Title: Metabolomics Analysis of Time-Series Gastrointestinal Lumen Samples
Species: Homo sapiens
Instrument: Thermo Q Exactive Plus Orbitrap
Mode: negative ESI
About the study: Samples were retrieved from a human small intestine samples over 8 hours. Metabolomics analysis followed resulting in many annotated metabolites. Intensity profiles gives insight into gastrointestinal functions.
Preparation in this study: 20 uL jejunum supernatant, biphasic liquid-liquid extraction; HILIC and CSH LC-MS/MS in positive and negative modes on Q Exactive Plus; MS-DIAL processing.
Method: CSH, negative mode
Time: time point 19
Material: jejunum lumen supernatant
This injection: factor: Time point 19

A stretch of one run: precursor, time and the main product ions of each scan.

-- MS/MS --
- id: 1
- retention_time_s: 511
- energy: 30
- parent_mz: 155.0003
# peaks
152.614 95
73.028 104
72.992 1000

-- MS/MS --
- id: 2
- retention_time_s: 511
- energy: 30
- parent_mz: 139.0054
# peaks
139.006 247
113.058 42
96.959 1000
96.035 44

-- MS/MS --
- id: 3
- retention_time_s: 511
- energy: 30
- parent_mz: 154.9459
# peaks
154.946 1000
73.028 17
72.992 95

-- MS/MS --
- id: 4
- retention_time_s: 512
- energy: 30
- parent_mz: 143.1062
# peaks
143.106 1000
122.987 209
112.049 205

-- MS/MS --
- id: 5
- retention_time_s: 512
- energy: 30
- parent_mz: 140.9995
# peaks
120.284 1000
73.597 850

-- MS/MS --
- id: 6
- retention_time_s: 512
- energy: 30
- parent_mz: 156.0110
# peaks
156.011 1000
93.959 10
92.049 470
79.980 34
78.972 16

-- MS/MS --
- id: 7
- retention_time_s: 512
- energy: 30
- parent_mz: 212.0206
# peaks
156.011 210
148.112 1000
146.096 476
141.000 344
136.042 265
134.027 61
92.049 336

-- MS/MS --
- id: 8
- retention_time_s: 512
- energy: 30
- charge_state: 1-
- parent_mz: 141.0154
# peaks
98.734 1000
77.598 961

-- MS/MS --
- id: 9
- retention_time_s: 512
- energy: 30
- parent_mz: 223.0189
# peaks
141.052 25
141.015 1000
99.005 43

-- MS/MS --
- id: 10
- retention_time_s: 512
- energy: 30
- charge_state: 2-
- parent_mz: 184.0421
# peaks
203.739 17
184.042 1000
172.292 10
166.031 106
94.979 21
82.110 10
76.969 24

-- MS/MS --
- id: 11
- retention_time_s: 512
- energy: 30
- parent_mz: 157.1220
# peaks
157.122 1000
113.925 815
113.096 26
98.938 176
93.052 34
89.023 28
75.007 156

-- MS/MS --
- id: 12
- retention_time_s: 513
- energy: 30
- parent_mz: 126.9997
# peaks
108.310 897
83.981 1000

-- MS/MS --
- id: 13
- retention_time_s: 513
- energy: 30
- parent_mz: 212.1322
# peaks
212.135 74
156.011 226
148.112 1000
146.096 457
141.000 315
136.042 225
134.026 44
92.049 263

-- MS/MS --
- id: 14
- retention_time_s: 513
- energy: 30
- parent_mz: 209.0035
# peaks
141.016 253
127.000 1000
76.969 42

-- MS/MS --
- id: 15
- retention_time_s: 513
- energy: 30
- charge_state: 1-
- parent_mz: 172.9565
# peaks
172.957 195
154.946 1000

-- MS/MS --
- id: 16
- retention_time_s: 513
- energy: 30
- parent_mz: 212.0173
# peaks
156.011 211
148.112 1000
146.096 484
141.000 334
136.042 210
134.026 47
92.049 308

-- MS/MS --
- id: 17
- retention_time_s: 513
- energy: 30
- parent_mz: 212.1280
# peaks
156.011 191
148.112 1000
146.096 456
141.000 313
136.042 180
134.027 58
92.049 267

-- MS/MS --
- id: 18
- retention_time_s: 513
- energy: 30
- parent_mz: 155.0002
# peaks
152.335 106
72.992 1000
71.984 113

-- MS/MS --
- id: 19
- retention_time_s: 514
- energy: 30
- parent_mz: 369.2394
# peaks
219.115 1000
182.060 852
125.848 775
123.009 923

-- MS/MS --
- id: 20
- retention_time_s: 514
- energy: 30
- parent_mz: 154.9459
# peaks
154.946 1000
120.668 12
107.931 11
81.663 12
72.992 135

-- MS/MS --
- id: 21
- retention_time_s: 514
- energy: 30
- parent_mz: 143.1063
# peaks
143.106 1000
83.077 168
82.954 152

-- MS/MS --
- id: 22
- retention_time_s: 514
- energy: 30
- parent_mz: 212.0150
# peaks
156.011 215
148.112 1000
146.096 473
141.000 306
136.042 235
134.026 60
92.049 290

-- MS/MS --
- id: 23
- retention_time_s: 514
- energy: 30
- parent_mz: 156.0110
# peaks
156.011 1000
92.049 470
79.979 20
78.972 31

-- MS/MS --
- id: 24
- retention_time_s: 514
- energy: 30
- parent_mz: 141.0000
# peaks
108.859 1000
89.961 988
89.011 956

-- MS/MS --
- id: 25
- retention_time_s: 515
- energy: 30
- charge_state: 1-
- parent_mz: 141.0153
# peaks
141.018 1000
104.532 792
88.751 856
74.083 750

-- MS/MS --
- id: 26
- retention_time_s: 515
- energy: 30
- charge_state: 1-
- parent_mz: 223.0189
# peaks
141.051 21
141.015 1000
99.005 20

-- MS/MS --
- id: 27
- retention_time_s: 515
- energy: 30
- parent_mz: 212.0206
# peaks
156.011 219
148.112 1000
146.096 509
141.000 327
136.042 231
134.026 62
92.049 326

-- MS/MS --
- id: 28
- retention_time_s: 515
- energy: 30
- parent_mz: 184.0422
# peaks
184.042 1000
182.025 10
166.968 9
166.031 102
165.198 10
133.056 9
94.979 21
92.947 10
76.968 65

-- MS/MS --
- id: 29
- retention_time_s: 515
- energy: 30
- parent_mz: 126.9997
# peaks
124.146 759
100.868 809
95.083 695
90.877 861
85.013 733
80.114 698
77.949 1000
76.920 755
72.893 810

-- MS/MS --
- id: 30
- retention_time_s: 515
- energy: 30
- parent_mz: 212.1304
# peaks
156.011 214
148.112 1000
146.096 457
141.000 339
136.042 232
134.027 54
92.049 317

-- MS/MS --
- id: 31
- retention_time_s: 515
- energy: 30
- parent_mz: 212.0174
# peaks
156.011 207
148.112 1000
146.096 567
141.000 409
136.042 265
134.027 62
92.049 338

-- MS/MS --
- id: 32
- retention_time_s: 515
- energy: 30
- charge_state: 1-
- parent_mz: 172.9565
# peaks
172.956 203
154.946 1000
76.968 23

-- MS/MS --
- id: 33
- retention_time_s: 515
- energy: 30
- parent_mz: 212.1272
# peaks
156.011 222
148.112 1000
146.096 458
141.000 320
136.042 230
134.027 57
93.033 51
92.049 323

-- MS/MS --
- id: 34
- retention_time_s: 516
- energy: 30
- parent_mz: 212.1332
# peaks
212.135 81
156.011 246
148.112 1000
146.096 475
141.000 356
136.042 220
134.027 50
92.049 322

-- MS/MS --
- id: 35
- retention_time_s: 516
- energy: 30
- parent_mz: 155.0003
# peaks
140.509 129
72.992 1000

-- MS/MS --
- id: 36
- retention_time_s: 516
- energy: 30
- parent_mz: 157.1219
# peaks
157.122 1000
138.821 21
113.925 764
113.096 33
98.937 136
93.052 49
89.023 33
75.007 227

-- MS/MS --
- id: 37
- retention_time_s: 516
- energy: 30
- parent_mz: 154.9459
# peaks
154.946 1000
73.028 14
72.992 113

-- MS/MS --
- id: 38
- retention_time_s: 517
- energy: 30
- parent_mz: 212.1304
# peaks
156.011 238
148.112 1000
146.096 474
141.000 352
136.042 197
92.049 288

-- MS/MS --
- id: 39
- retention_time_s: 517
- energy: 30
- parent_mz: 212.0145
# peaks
156.011 244
148.112 1000
146.096 490
141.000 384
136.042 250
134.027 57
92.049 313

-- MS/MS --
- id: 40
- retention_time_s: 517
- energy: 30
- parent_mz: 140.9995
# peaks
88.982 943
81.516 1000
